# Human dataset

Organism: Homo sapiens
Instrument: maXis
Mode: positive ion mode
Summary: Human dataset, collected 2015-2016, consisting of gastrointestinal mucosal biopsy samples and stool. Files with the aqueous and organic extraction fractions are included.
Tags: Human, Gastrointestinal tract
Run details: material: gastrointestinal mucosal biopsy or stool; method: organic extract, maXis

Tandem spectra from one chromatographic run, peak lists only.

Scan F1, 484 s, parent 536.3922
(104.1041) 999
(536.3932) 953
(184.0681) 828
(124.9957) 550
(181.0203) 441
(240.0944) 419
(339.2107) 283
(166.0584) 269
(336.1743) 243
(313.1949) 177
(117.0264) 170
(155.0056) 169
(498.2603) 165
(241.1027) 159

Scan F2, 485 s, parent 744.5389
(184.0675) 999
(603.5145) 345
(604.5186) 186
(185.0725) 55
(95.0809) 41
(265.2452) 40

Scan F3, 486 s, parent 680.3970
(184.0683) 999
(495.3913) 608
(353.2589) 433
(496.3924) 308
(229.1415) 96
(109.1005) 88
(497.3924) 71
(243.1390) 70
(185.0736) 60
(155.1040) 58
(678.4412) 58
(520.4296) 57
(341.2982) 56
(495.4517) 55

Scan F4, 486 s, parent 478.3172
(307.1034) 999
(367.3104) 958
(169.0215) 899
(251.0412) 582
(112.9971) 508
(363.1622) 449
(364.1656) 435
(339.2846) 337
(368.3116) 271
(252.0448) 237
(308.1059) 208
(307.1441) 207
(369.3107) 199
(337.2588) 151

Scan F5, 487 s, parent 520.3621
(348.3528) 999
(366.3620) 317
(349.3554) 215
(520.3621) 183
(502.3510) 165
(155.0064) 128
(446.3262) 119
(367.3673) 95
(184.0679) 79
(503.3497) 53
(383.3384) 47
(98.9817) 44

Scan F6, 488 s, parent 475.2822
(307.1013) 999
(363.1615) 968
(251.0390) 852
(364.1656) 264
(308.1046) 213
(252.0442) 134
(419.2245) 110
(147.1129) 71
(309.1042) 57
(211.0779) 56
(363.2454) 55

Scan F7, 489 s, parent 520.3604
(348.3511) 999
(366.3614) 303
(349.3544) 268
(520.3607) 175
(155.0054) 103
(367.3632) 95
(502.3499) 76
(446.3247) 72

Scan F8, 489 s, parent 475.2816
(251.0385) 999
(363.1601) 982
(307.0999) 955
(252.0422) 219
(308.1034) 194
(364.1620) 177
(475.2747) 72
(169.0210) 58
(419.2174) 56
(339.2182) 54
(98.9827) 53
(420.2235) 47
(337.2669) 46
(365.1670) 44

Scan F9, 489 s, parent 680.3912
(184.0672) 999
(495.3879) 490
(496.3900) 159
(155.1021) 98
(109.0967) 90
(185.0698) 78
(229.1376) 60
(124.9958) 56
(341.2923) 47
(242.1299) 46
(354.2939) 45
(123.1128) 44

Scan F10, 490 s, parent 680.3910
(184.0673) 999
(495.3874) 301
(496.3879) 126
(185.0717) 69
(155.1028) 64
(186.0706) 53
(109.0977) 52
(678.4442) 46
(341.2899) 42

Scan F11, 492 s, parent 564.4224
(104.1038) 999
(564.4188) 821
(184.0684) 794
(421.3008) 316
(124.9971) 277
(105.1035) 240
(321.2016) 226
(339.2111) 215
(253.1177) 212
(504.3294) 208
(119.0836) 198
(383.3379) 191
(162.9396) 182
(186.0755) 178

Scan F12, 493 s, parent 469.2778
(469.2787) 999
(343.2140) 654
(169.0183) 120
(355.3129) 100
(344.2170) 97
(126.8334) 67
(294.3101) 67
(295.9680) 65
(433.3408) 65
(306.9598) 64
(325.9964) 63
(231.9343) 62
(246.0779) 62
(330.8631) 61

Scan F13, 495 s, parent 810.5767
(184.0682) 999
(146.9776) 159
(808.5621) 111
(625.4995) 99
(185.0698) 74
(810.5756) 64
(749.4863) 56
(626.5037) 52
(750.4905) 42
(603.5179) 42

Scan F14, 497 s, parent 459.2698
(459.2702) 999
(191.0006) 296
(134.9756) 213
(365.2925) 183
(156.1428) 147
(189.1686) 130
(367.3058) 124
(147.9859) 110
(176.9884) 109
(261.9018) 106
(275.1778) 104
(170.0172) 101
(174.1396) 101
(289.9654) 101

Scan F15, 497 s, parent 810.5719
(184.0672) 999
(146.9771) 117
(810.5686) 102
(749.4845) 98
(625.4951) 82
(185.0704) 69
(808.5547) 63
(626.4991) 51
(750.4850) 50
(603.5149) 43

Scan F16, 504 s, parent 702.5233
(184.0688) 999
(339.2804) 473
(340.2834) 166
(517.3731) 110
(364.2514) 75
(266.2777) 73
(279.2599) 68
(313.2623) 67
(185.0732) 49
(124.9951) 47
(121.0972) 47
(109.0963) 41
(135.1145) 41

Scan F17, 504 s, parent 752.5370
(361.2647) 999
(184.0671) 719
(613.5421) 438
(362.2680) 349
(203.1723) 346
(392.2786) 316
(269.2212) 203
(189.1554) 184
(294.3080) 174
(389.2946) 170
(119.0812) 159
(143.0797) 149
(133.0995) 139
(204.1755) 138

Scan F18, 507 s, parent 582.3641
(397.3581) 999
(398.3618) 324
(155.0065) 182
(173.0168) 151
(410.3539) 113
(98.9804) 87
(399.3669) 60
(477.3205) 41
(411.3600) 41

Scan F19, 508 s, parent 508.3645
(336.3539) 999
(337.3568) 464
(354.3650) 255
(508.3649) 246
(98.9801) 157
(434.3311) 143
(155.0049) 142
(355.3683) 137
(321.2074) 98
(339.2100) 97
(336.1692) 85
(490.3560) 84
(379.9416) 65
(307.0214) 61

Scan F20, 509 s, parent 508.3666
(336.3553) 999
(337.3589) 303
(354.3665) 246
(155.0074) 152
(490.3603) 150
(508.3697) 143
(338.3666) 141
(355.3655) 119
(434.3315) 116
(339.2198) 110
(136.9344) 106
(321.2032) 104
(283.0926) 92
(309.1441) 92

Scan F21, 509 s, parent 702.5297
(184.0700) 999
(339.2819) 967
(340.2863) 270
(279.2634) 256
(517.3720) 220
(641.3707) 205
(313.2660) 199
(364.2559) 152
(563.5233) 132
(135.1150) 127
(518.3779) 121
(95.0841) 112
(561.5131) 107
(584.2333) 95

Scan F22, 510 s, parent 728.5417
(337.2668) 999
(339.2822) 514
(184.0695) 384
(307.2880) 169
(392.2850) 136
(338.2711) 129
(591.5155) 126
(393.2870) 103
(95.0831) 85
(587.5275) 82
(340.2813) 77
(294.3094) 73
(247.2388) 69
(588.5358) 59

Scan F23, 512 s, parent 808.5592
(184.0681) 999
(146.9775) 190
(808.5592) 146
(625.5001) 114
(749.4827) 82
(603.5176) 59
(626.5015) 54
(750.4896) 53
(185.0712) 47

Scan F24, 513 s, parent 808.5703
(184.0705) 999
(146.9791) 209
(808.5690) 171
(625.5057) 116
(749.5016) 90
(626.5110) 73
(603.5244) 60
(604.5267) 44

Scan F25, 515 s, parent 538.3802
(397.3626) 999
(398.3657) 244
(366.3693) 186
(367.3717) 82
(399.3671) 55
(155.0075) 54
(216.0625) 43
(173.0181) 43

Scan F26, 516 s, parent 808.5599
(146.9775) 999
(184.0679) 717
(808.5591) 635
(625.4988) 545
(749.4872) 437
(603.5175) 280
(750.4911) 271
(626.5027) 200
(604.5212) 120
(627.5063) 55
(751.4921) 47

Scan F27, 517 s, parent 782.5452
(184.0685) 999
(146.9774) 227
(782.5449) 136
(599.4834) 110
(723.4731) 108
(577.5019) 67
(600.4877) 41

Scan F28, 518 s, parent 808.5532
(146.9762) 999
(184.0665) 870
(808.5522) 704
(625.4924) 466
(749.4810) 405
(603.5125) 217
(750.4833) 204
(626.4950) 203
(604.5148) 127
(627.4999) 78
(467.2332) 49
(751.4861) 48
(185.0685) 46
(265.2414) 40

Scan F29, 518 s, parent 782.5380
(184.0668) 999
(146.9762) 202
(782.5378) 123
(599.4774) 94
(723.4649) 85
(577.4965) 58
(600.4794) 51
(724.4689) 45

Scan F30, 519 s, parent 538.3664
(397.3517) 999
(398.3563) 250
(366.3586) 178
(155.0060) 104
(399.3505) 80
(367.3697) 72
(485.2310) 72
(339.2139) 67
(198.0418) 59
(112.0540) 56
(486.2310) 53
(369.1566) 48
(348.8659) 47
(184.0742) 47

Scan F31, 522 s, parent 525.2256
(525.2262) 999
(185.0736) 168
(184.0695) 144
(341.2977) 130
(341.3784) 83
(368.3784) 83
(505.3318) 82
(104.1063) 80
(350.3645) 79
(354.2958) 75
(391.1611) 74
(322.2074) 70
(257.1012) 67
(421.2701) 64

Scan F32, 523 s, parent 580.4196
(184.0688) 999
(397.3581) 461
(104.1037) 404
(155.0045) 154
(580.4200) 148
(173.0168) 107
(562.4056) 97
(410.3569) 94
(185.0695) 79
(258.1050) 72
(283.2614) 68
(398.3607) 68
(563.4145) 64
(124.9976) 61

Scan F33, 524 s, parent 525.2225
(525.2217) 999
(184.0674) 372
(341.2953) 371
(350.3719) 148
(339.2739) 113
(351.3683) 106
(155.0054) 103
(523.3756) 100
(275.9643) 98
(354.2902) 97
(391.1544) 92
(124.9948) 87
(321.2002) 87
(110.1046) 86

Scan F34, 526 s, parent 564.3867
(423.3722) 999
(392.3781) 578
(525.2258) 569
(424.3795) 432
(155.0052) 304
(394.3532) 293
(425.3724) 280
(339.2076) 235
(394.3862) 225
(393.3769) 214
(321.2017) 212
(216.0582) 203
(131.0569) 195
(289.1558) 193

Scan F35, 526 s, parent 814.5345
(184.0686) 999
(185.0731) 155
(629.5289) 128
(627.5154) 95
(630.5368) 76
(811.5807) 66
(341.2985) 46
(629.4578) 41

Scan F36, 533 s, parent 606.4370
(184.0699) 999
(606.4348) 264
(423.3719) 210
(104.1062) 182
(523.2136) 125
(588.4239) 92
(185.0749) 73
(424.3751) 69
(124.9977) 66
(508.1948) 48
(294.1035) 44
(109.0995) 42
(155.0038) 42
(151.1093) 41

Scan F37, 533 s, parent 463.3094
(169.0236) 999
(112.9972) 562
(374.1684) 121
(294.3088) 112
(130.1197) 109
(184.0710) 108
(242.1611) 105
(292.2930) 105
(240.7742) 100
(239.0592) 99
(163.0123) 96
(343.0752) 96
(139.0051) 93
(170.0234) 93

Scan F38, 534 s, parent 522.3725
(350.3650) 999
(368.3730) 321
(351.3679) 280
(522.3710) 189
(504.3614) 123
(155.0043) 94
(448.3372) 79
(369.3800) 68
(352.3709) 53
(184.0676) 43

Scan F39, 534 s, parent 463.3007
(169.0194) 999
(112.9963) 747
(294.3034) 201
(155.0043) 185
(184.0656) 166
(298.8828) 166
(241.9771) 132
(321.9330) 132
(310.3027) 115
(292.1718) 110
(195.9251) 109
(163.0128) 105
(149.1216) 104
(303.1696) 104

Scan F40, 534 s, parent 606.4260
(184.0653) 999
(104.1013) 348
(423.3644) 200
(606.4249) 169
(125.9921) 99
(588.4141) 99
(349.3331) 92
(124.9937) 91
(227.1351) 80
(523.2166) 77
(424.3667) 74
(173.0127) 72
(95.0800) 68
(436.3620) 67

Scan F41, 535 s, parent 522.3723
(350.3644) 999
(351.3678) 352
(368.3739) 283
(522.3699) 213
(504.3612) 116
(448.3375) 98
(155.0048) 90
(369.3760) 68
(505.3636) 42

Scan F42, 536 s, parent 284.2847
(284.2828) 999
(102.0859) 159
(109.0970) 115
(192.8657) 93
(233.8908) 91
(256.2577) 81
(116.1046) 77
(269.2178) 69
(116.9650) 66
(116.0168) 64
(189.1603) 63
(131.1215) 63
(199.1405) 60
(155.0758) 58

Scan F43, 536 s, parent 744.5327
(184.0657) 999
(603.5087) 342
(604.5135) 122
(339.2757) 79
(605.5106) 69
(247.2272) 65
(185.0715) 48

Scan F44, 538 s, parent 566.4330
(104.1025) 999
(566.4340) 988
(184.0677) 804
(124.9941) 182
(185.0710) 179
(423.3703) 178
(105.1098) 159
(166.0569) 130
(234.9268) 114
(478.3139) 107
(504.3138) 95
(504.4170) 95
(117.0899) 94
(300.2418) 93

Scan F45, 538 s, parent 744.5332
(184.0660) 999
(603.5096) 304
(604.5158) 138
(185.0701) 53
(605.5192) 47
(121.0963) 42
(124.9941) 40

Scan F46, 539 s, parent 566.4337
(104.1031) 999
(184.0670) 714
(566.4329) 633
(124.9947) 187
(185.0707) 87
(312.9211) 78
(350.3536) 78
(98.9817) 64
(485.7416) 62
(320.8363) 61
(269.2348) 58
(123.9945) 58
(505.3326) 56
(199.0402) 55

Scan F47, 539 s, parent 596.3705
(411.3677) 999
(155.0047) 339
(412.3741) 240
(173.0152) 128
(424.3684) 118
(184.0667) 97
(491.3203) 83
(327.2155) 74
(186.0080) 71
(249.8922) 70
(339.2133) 65
(260.0472) 58
(91.0497) 56
(200.9742) 56

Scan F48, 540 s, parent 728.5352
(337.2623) 999
(339.2780) 372
(338.2670) 260
(184.0683) 180
(587.5234) 147
(392.2793) 146
(307.2903) 96
(340.2822) 95
(265.2439) 92
(121.0958) 91
(390.2660) 71
(294.3076) 62
(306.2722) 60
(545.3951) 58

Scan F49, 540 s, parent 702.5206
(339.2780) 999
(184.0675) 386
(563.5231) 206
(364.2479) 201
(313.2659) 136
(340.2786) 127
(121.0992) 121
(279.2620) 116
(365.2563) 97
(165.1576) 76
(265.2454) 68
(561.5056) 64
(280.2611) 62
(109.0970) 59

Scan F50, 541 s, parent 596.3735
(411.3703) 999
(412.3744) 432
(173.0163) 248
(98.9818) 178
(491.3343) 153
(155.0051) 152
(106.0479) 136
(425.3666) 119
(184.0733) 112
(413.3806) 112
(424.3649) 97
(492.3323) 81
(505.3355) 70
(226.1818) 68

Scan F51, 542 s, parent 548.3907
(376.3820) 999
(377.3840) 457
(394.3936) 335
(548.3890) 264
(474.3591) 147
(155.0047) 139
(395.3960) 93
(530.3809) 83
(531.3796) 63
(142.0231) 58
(475.3633) 55
(504.3246) 53
(198.0461) 47
(506.3469) 44

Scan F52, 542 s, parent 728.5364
(337.2632) 999
(339.2790) 501
(338.2680) 370
(184.0683) 243
(392.2807) 240
(307.2916) 152
(390.2671) 115
(340.2821) 93
(393.2835) 91
(294.3050) 82
(263.2299) 76
(587.5244) 74
(135.1111) 73
(109.0997) 68

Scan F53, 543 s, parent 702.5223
(339.2794) 999
(184.0675) 541
(313.2645) 370
(364.2506) 226
(340.2843) 224
(563.5208) 218
(266.2767) 139
(279.2605) 117
(109.0956) 112
(365.2464) 95
(561.5088) 95
(149.1259) 86
(438.2835) 86
(177.1572) 83

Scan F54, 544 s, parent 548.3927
(376.3831) 999
(394.3931) 314
(377.3861) 292
(548.3920) 213
(474.3572) 107
(530.3809) 101
(155.0050) 88
(395.3952) 82
(531.3837) 42

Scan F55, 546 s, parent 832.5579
(184.0687) 999
(649.4984) 258
(773.4863) 244
(146.9772) 183
(832.5573) 175
(650.4997) 106
(651.4451) 103
(775.4330) 78
(341.2946) 73
(774.4873) 62
(775.4942) 60
(185.0711) 58
(776.4398) 56
(279.2038) 49

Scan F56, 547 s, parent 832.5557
(184.0679) 999
(146.9773) 213
(650.4994) 180
(649.4943) 180
(832.5549) 161
(651.4370) 115
(773.4930) 103
(627.5186) 90
(185.0721) 64
(774.4793) 50
(649.4250) 45
(830.5279) 45
(651.4996) 43
(225.1075) 43

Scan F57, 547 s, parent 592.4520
(184.0668) 999
(592.4529) 620
(104.1040) 577
(124.9949) 215
(331.2018) 148
(295.1858) 100
(105.1075) 77
(505.3279) 59
(531.3018) 59
(48.8978) 57
(531.3705) 55
(155.0054) 54
(203.0208) 54
(313.2465) 53

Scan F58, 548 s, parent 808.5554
(184.0672) 999
(146.9763) 555
(808.5552) 350
(749.4834) 299
(625.4937) 295
(750.4880) 130
(603.5146) 128
(626.4985) 124
(604.5147) 61
(627.5029) 52

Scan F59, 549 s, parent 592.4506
(104.1031) 999
(184.0666) 845
(592.4496) 657
(124.9957) 157
(331.2083) 73
(506.3347) 66
(411.3706) 65
(146.0915) 58
(451.3604) 57
(336.3440) 56
(589.5354) 54
(48.9769) 52
(175.0746) 52
(590.4315) 52

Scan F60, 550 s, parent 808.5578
(184.0672) 999
(146.9769) 337
(808.5565) 268
(749.4857) 208
(625.4959) 193
(626.4980) 122
(603.5138) 100
(750.4901) 97

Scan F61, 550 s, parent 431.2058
(431.2039) 999
(339.2141) 223
(184.0697) 204
(322.2099) 173
(101.0423) 146
(95.0884) 138
(191.1783) 138
(164.0093) 134
(73.9654) 125
(313.2038) 124
(336.1298) 124
(247.0608) 122
(258.9929) 117
(170.0461) 115

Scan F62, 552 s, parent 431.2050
(431.2042) 999
(163.0055) 449
(170.9902) 323
(184.0656) 296
(124.9967) 240
(186.9999) 229
(375.9805) 177
(321.1939) 170
(153.9920) 160
(311.9979) 154
(191.0434) 152
(203.0242) 152
(257.1150) 152
(180.8928) 146

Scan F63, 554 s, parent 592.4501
(184.0658) 999
(104.1030) 797
(592.4472) 706
(590.4336) 676
(240.0925) 493
(124.9954) 311
(166.0572) 305
(181.0212) 268
(505.3378) 249
(504.3295) 215
(105.1059) 182
(185.0733) 171
(357.2144) 150
(506.3430) 143

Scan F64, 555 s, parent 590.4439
(184.0692) 999
(104.1049) 700
(590.4458) 569
(125.0001) 359
(506.3567) 265
(240.0975) 248
(478.3262) 214
(321.2042) 206
(198.9950) 172
(504.3425) 172
(507.3492) 167
(229.0466) 156
(144.0734) 132
(184.1156) 129

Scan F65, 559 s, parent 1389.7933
(204.0836) 999
(512.1903) 445
(366.1348) 356
(536.4970) 200
(168.0628) 181
(513.1940) 122
(138.0535) 120
(537.5004) 110
(186.0736) 109
(350.1400) 92
(205.0869) 89
(860.6024) 82
(264.2646) 74
(519.4888) 63

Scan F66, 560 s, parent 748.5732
(184.0709) 999
(361.2710) 133
(185.0723) 111
(604.5259) 86
(748.5767) 50
(339.2833) 49
(124.9987) 45
(392.2840) 43
(603.5233) 40

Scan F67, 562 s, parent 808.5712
(146.9798) 999
(808.5698) 657
(625.5067) 547
(184.0707) 498
(749.4979) 417
(626.5103) 228
(603.5247) 226
(750.4999) 204
(604.5291) 96
(627.5139) 51
(751.5037) 51

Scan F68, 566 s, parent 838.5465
(184.0708) 999
(655.4834) 196
(838.5427) 124
(836.6132) 103
(779.4758) 102
(656.4905) 100
(185.0713) 98
(653.5401) 84
(504.3362) 70
(262.0449) 68
(656.5557) 64
(654.5457) 63
(780.4814) 62
(577.5078) 58

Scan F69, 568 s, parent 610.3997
(425.3943) 999
(426.3957) 321
(438.3892) 235
(155.0082) 160
(173.0196) 117
(427.4026) 109
(505.3600) 84
(98.9836) 78
(260.0456) 69
(506.3600) 67
(106.0501) 63
(439.3882) 49
(440.3845) 40

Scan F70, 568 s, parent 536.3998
(364.3888) 999
(382.3962) 794
(365.3908) 270
(519.3878) 265
(536.3957) 258
(518.3907) 255
(366.3872) 167
(155.0089) 155
(98.9834) 137
(335.2146) 116
(93.0696) 112
(159.0307) 109
(463.3543) 109
(493.3438) 109

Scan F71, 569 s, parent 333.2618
(135.1100) 999
(121.0947) 963
(149.1253) 496
(107.0811) 431
(333.2618) 328
(131.0775) 295
(249.1711) 283
(171.1061) 277
(133.0937) 265
(105.0657) 263
(91.0486) 261
(147.1102) 251
(129.0629) 221
(163.1400) 219

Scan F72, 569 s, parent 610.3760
(425.3773) 999
(426.3795) 425
(155.0023) 345
(438.3727) 172
(173.0116) 135
(505.3383) 96
(98.9783) 82
(439.3763) 81
(184.0619) 59
(123.1118) 48
(427.3853) 46
(111.1092) 43
(242.0275) 41

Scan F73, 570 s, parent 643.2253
(643.2256) 999
(391.1201) 50
(184.0535) 44
(177.1461) 41
(623.2524) 41
(375.1283) 36
(371.1860) 35
(445.3323) 31
(376.1324) 28
(392.1179) 25
(242.0385) 23
(582.4500) 23
(332.8990) 23
(109.0913) 22

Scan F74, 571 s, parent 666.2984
(621.2452) 999
(622.2477) 317
(621.9678) 151
(184.0570) 138
(433.1092) 110
(565.1890) 103
(623.2460) 97
(327.1512) 69
(623.3627) 68
(504.2928) 64
(664.4042) 63
(341.2759) 59
(415.1695) 57
(239.2112) 56

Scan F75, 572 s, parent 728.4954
(337.2442) 999
(339.2581) 249
(184.0575) 227
(338.2466) 180
(392.2588) 167
(294.2895) 144
(307.2715) 127
(587.4897) 105
(340.2623) 74
(306.2517) 66
(123.1056) 61
(135.1055) 54
(263.2127) 46
(107.0743) 45

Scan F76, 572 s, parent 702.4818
(339.2610) 999
(184.0565) 844
(563.4871) 412
(364.2297) 313
(313.2443) 287
(340.2663) 276
(279.2439) 225
(266.2602) 191
(95.0760) 106
(185.0589) 102
(564.4933) 97
(561.4724) 94
(341.2605) 85
(266.2338) 83

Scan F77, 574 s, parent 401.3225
(401.3209) 999
(383.3145) 357
(175.1034) 284
(365.3053) 170
(159.1079) 168
(145.0945) 166
(157.0915) 129
(184.0625) 129
(187.1328) 118
(185.1223) 113
(107.0813) 110
(95.0816) 109
(121.0559) 105
(117.9542) 102

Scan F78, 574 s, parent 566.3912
(425.3791) 999
(426.3812) 350
(394.3861) 200
(216.0518) 114
(155.0037) 112
(184.0654) 87
(427.3897) 83
(391.3966) 81
(506.3352) 75
(173.0146) 72
(395.3835) 62
(95.0811) 59
(242.9470) 59
(479.3108) 55

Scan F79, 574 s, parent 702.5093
(339.2741) 999
(184.0646) 871
(340.2787) 269
(563.5140) 208
(364.2440) 195
(266.2708) 172
(279.2531) 151
(313.2591) 147
(561.4981) 130
(311.2480) 95
(564.5136) 86
(392.2702) 79
(124.9924) 74
(111.0726) 71

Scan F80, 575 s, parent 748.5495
(184.0650) 999
(604.5078) 131
(185.0681) 116
(361.2565) 104
(392.2693) 48

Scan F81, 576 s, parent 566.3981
(425.3828) 999
(426.3858) 431
(394.3918) 171
(351.3563) 104
(184.0654) 95
(391.3983) 79
(504.3250) 74
(155.0063) 66
(507.3446) 64
(260.9565) 63
(174.9823) 61
(323.2121) 57
(155.1828) 55
(173.0213) 55

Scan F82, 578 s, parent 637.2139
(581.1588) 999
(525.1044) 462
(393.0296) 425
(336.9757) 387
(637.2138) 362
(582.1617) 336
(526.1071) 123
(469.0505) 112
(147.0959) 81
(239.0117) 63
(583.1629) 63
(394.0339) 62
(337.9798) 60

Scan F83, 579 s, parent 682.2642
(582.1611) 999
(581.1587) 596
(638.2161) 589
(583.1655) 464
(637.2133) 340
(393.0299) 338
(394.0315) 266
(639.2220) 265
(526.1056) 250
(525.1073) 201
(184.0458) 145
(469.0521) 84
(336.9767) 81
(527.1041) 73

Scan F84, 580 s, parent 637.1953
(581.1412) 999
(336.9647) 420
(393.0175) 389
(525.0880) 372
(637.1929) 325
(582.1434) 282
(526.0908) 98
(147.0905) 96
(469.0357) 69
(394.0200) 64
(239.0051) 56
(583.1459) 54
(337.9674) 45

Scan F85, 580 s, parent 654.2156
(581.1396) 999
(637.1925) 749
(582.1426) 335
(525.0876) 273
(393.0171) 246
(638.1952) 220
(336.9641) 145
(526.0914) 95
(639.1973) 60
(583.1451) 54
(469.0326) 53

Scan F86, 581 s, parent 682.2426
(582.1423) 999
(638.1929) 867
(581.1395) 596
(583.1436) 423
(637.1900) 388
(639.1976) 288
(526.0880) 286
(393.0161) 268
(336.9633) 244
(525.0863) 178
(527.0938) 140
(394.0215) 122
(395.0231) 109
(147.0877) 96

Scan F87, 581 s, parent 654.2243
(581.1467) 999
(637.2013) 563
(525.0941) 318
(582.1508) 301
(638.2034) 255
(393.0220) 240
(336.9683) 199
(526.0963) 75
(583.1529) 73
(469.0410) 56
(394.0278) 47
(639.2075) 44
(147.0925) 40

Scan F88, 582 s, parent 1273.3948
(637.2010) 999
(581.1470) 417
(638.2039) 402
(582.1487) 175
(639.2077) 89
(525.0950) 67

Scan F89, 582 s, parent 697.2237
(659.1786) 999
(581.1472) 332
(660.1810) 217
(637.1991) 215
(582.1511) 113
(638.2028) 105
(525.0931) 92
(393.0215) 61
(184.0427) 47

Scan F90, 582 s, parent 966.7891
(637.2017) 999
(581.1465) 736
(659.1780) 720
(638.1998) 491
(660.1835) 338
(582.1445) 233
(184.0422) 183
(525.0959) 145
(327.1716) 143
(637.2768) 110
(583.1510) 108
(582.2384) 101
(639.2103) 96
(661.1898) 92

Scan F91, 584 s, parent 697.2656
(659.2177) 999
(660.2198) 221
(581.1781) 152
(637.2371) 126
(638.2500) 83
(582.1793) 65
(184.0536) 58
(336.9843) 58
(393.0425) 55
(538.4598) 48
(525.1319) 46
(556.4704) 41
